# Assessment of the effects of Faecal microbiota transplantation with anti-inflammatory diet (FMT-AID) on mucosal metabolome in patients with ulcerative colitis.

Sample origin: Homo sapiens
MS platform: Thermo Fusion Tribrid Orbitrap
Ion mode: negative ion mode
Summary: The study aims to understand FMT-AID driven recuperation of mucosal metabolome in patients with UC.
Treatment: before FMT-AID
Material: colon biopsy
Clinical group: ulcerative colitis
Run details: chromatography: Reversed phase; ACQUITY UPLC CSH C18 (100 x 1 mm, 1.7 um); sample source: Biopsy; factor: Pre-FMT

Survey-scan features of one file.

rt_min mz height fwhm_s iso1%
6.53 500.236 9.8e3 14 -
6.53 502.118 8.1e3 41 -
6.53 501.268 7.9e3 18 -
6.53 902.439 7.8e3 9 -
6.56 330.204 4.2e4 12 -
6.56 152.978 3.3e4 274 -
6.56 179.056 2.1e4 427 -
6.56 180.030 1.8e4 420 -
6.56 385.874 1.2e4 121 -
6.56 470.226 8.2e3 12 -
6.56 359.871 7.7e3 43 -
6.56 306.919 6.8e3 16 -
6.59 421.013 4.3e4 7 -
6.59 316.188 2.5e4 12 -
6.59 489.572 9.2e3 64 -
6.59 211.098 9.0e3 76 -
6.59 342.060 8.1e3 37 -
6.59 159.103 7.8e3 12 -
6.59 195.066 6.4e3 21 -
6.62 898.501 6.3e4 9 43
6.62 348.133 4.2e4 9 -
6.62 783.354 3.9e4 7 -
6.62 375.152 3.0e4 7 -
6.62 243.172 2.9e4 12 -
6.62 343.199 2.0e4 18 -
6.62 380.144 1.9e4 7 -
6.62 84.319 1.3e4 7 -
6.62 525.305 1.3e4 7 -
6.62 199.007 1.2e4 226 -
6.62 529.263 1.1e4 7 -
6.62 499.289 9.2e3 7 -
6.62 450.080 9.0e3 21 -
6.62 167.035 6.3e3 30 -
6.65 300.193 4.7e4 14 -
6.65 91.013 4.5e4 9 -
6.65 769.860 3.8e4 12 78
6.65 627.300 3.0e4 11 -
6.65 504.250 2.9e4 9 -
6.65 261.125 2.8e4 48 -
6.65 557.258 2.5e4 7 -
6.65 720.288 1.4e4 7 -
6.65 350.130 1.4e4 7 -
6.65 431.234 1.1e4 14 -
6.65 271.929 9.0e3 192 -
6.65 375.169 8.8e3 16 -
6.68 661.782 6.9e4 9 57
6.68 389.041 2.1e4 9 -
6.68 196.985 1.5e4 14 -
6.68 669.766 1.3e4 7 -
6.68 406.031 1.3e4 7 -
6.68 506.211 1.0e4 7 -
6.68 460.088 9.1e3 44 -
6.68 289.934 8.9e3 64 -
6.68 237.908 8.1e3 64 -
6.71 402.134 4.0e4 9 -
6.71 399.225 2.5e4 11 -
6.71 829.882 1.9e4 7 -
6.71 444.247 1.9e4 14 -
6.71 604.230 1.7e4 9 -
6.71 438.236 1.6e4 16 -
6.71 515.247 1.4e4 7 -
6.71 472.242 1.3e4 18 -
6.71 443.179 1.3e4 7 -
6.71 484.242 1.2e4 9 -
6.71 371.267 1.0e4 16 -
6.71 139.004 9.3e3 107 -
6.71 415.220 9.3e3 39 -
6.71 432.191 8.9e3 11 -
6.71 150.983 7.7e3 12 -
6.71 162.933 7.4e3 11 -
6.71 225.017 7.0e3 25 -
6.71 330.921 6.2e3 7 -
6.74 256.080 6.0e4 9 -
6.74 150.056 1.9e4 44 -
6.74 401.204 1.3e4 16 -
6.74 318.051 1.2e4 7 -
6.74 417.236 1.1e4 9 -
6.74 268.869 7.1e3 14 -
6.77 332.125 9.0e4 7 19
6.77 376.151 6.3e4 9 -
6.77 677.316 5.5e4 9 33
6.77 149.024 4.1e4 12 -
6.77 342.167 2.9e4 12 -
6.77 369.215 2.5e4 11 -
6.77 362.176 2.4e4 14 -
6.77 437.204 2.3e4 9 -
6.77 387.225 1.9e4 12 -
6.77 286.177 1.7e4 27 -
6.77 177.957 1.7e4 174 -
6.77 456.247 1.7e4 11 -
6.77 316.152 1.3e4 7 -
6.77 105.017 7.5e3 9 -
6.79 683.447 3.5e4 11 41
6.79 279.024 2.2e4 37 -
6.79 228.960 1.7e4 139 -
6.79 166.924 1.5e4 322 -
6.79 316.532 1.2e4 130 -
6.79 514.893 1.1e4 101 -
6.79 475.256 1.0e4 9 -
6.79 148.939 9.1e3 76 -
6.79 327.859 8.5e3 18 -
6.79 233.103 8.4e3 11 -
6.79 163.941 6.6e3 11 -
6.82 250.072 4.4e4 23 -
6.82 411.225 1.0e4 14 -
6.82 206.082 8.5e3 9 -
6.82 379.050 7.1e3 23 -
6.85 91.013 4.6e4 7 -
6.85 326.209 4.4e4 12 -
6.85 442.231 3.6e4 11 -
6.85 493.231 1.8e4 7 -
6.85 531.279 1.5e4 9 -
6.85 160.070 1.1e4 411 -
6.85 982.522 9.8e3 9 -
6.85 399.273 9.8e3 9 -
6.85 452.923 7.7e3 73 -
6.88 218.049 4.2e4 28 -
6.88 416.150 1.9e4 7 -
6.88 484.278 1.0e4 12 -
6.88 953.460 9.0e3 7 -
6.88 113.061 8.6e3 34 -
6.88 221.082 8.4e3 57 -
6.88 173.118 7.2e3 37 -
6.88 588.216 7.0e3 18 -
6.91 678.297 5.0e4 9 30
6.91 90.994 4.3e4 16 -
6.91 146.923 3.1e4 7 -
6.91 586.321 2.4e4 9 -
6.91 630.311 2.0e4 7 -
6.91 518.299 1.9e4 9 -
6.91 343.199 1.9e4 12 -
6.91 112.999 1.9e4 30 -
6.91 463.184 1.9e4 9 -
6.91 381.215 1.7e4 14 -
6.91 243.172 1.7e4 11 -
6.91 219.952 1.7e4 172 -
6.91 543.279 1.5e4 9 -
6.91 620.785 1.5e4 7 49
6.91 215.093 1.0e4 85 -
6.91 299.919 9.3e3 32 -
6.91 598.321 9.2e3 7 -
6.91 148.026 8.9e3 11 -
6.91 174.961 8.5e3 41 -
6.91 390.874 7.8e3 62 -
6.91 162.982 7.7e3 27 -
6.91 115.021 6.6e3 41 -
6.94 324.058 9.3e4 20 10
6.94 300.193 7.4e4 11 15
6.94 473.262 1.9e4 11 -
6.94 425.241 1.1e4 14 -
6.94 447.189 7.8e3 12 -
6.94 174.059 6.9e3 16 -
6.94 326.904 6.7e3 23 -
6.94 306.919 6.5e3 20 -
6.97 357.215 6.0e4 12 20
6.97 344.183 5.5e4 14 -
6.97 91.013 2.1e4 12 -
6.97 642.347 1.7e4 9 -
6.97 701.363 1.6e4 16 -
6.97 300.136 1.4e4 18 -
6.97 406.136 1.3e4 124 -
6.97 486.257 1.2e4 30 -
6.97 89.015 1.2e4 94 -
6.97 711.298 1.2e4 11 -
6.97 500.273 1.0e4 18 -
6.97 392.046 9.8e3 11 -
6.97 173.009 7.4e3 12 -
7.00 433.173 5.1e4 7 -
7.00 652.295 4.4e4 9 33
7.00 259.130 3.0e4 16 -
7.00 154.014 1.7e4 315 -
7.00 576.235 1.5e4 7 -
7.00 384.175 1.3e4 9 -
7.00 88.004 1.3e4 52 -
7.00 71.014 9.5e3 119 -
7.00 159.103 8.1e3 11 -
7.03 515.284 2.0e4 20 -
7.03 356.147 1.9e4 11 -
7.03 510.257 1.3e4 9 -
7.03 385.246 8.7e3 16 -
7.03 150.983 8.7e3 7 -
7.03 470.262 8.4e3 9 -
7.03 368.890 7.3e3 23 -
7.03 208.054 7.2e3 84 -
7.03 100.004 7.2e3 28 -
7.06 394.162 1.1e5 11 23
7.06 363.120 6.0e4 7 -
7.06 784.495 5.7e4 9 36
7.06 377.183 3.0e4 9 -
7.06 280.938 1.8e4 162 -
7.06 555.279 1.5e4 18 -
7.06 630.263 1.4e4 12 -
7.06 487.241 1.1e4 12 -
7.06 441.272 1.1e4 7 -
7.06 466.075 8.9e3 98 -
7.09 358.199 9.6e4 9 19
7.09 547.289 9.2e4 9 24
7.09 638.322 4.0e4 7 65
7.09 90.994 3.9e4 16 -
7.09 151.040 3.3e4 137 -
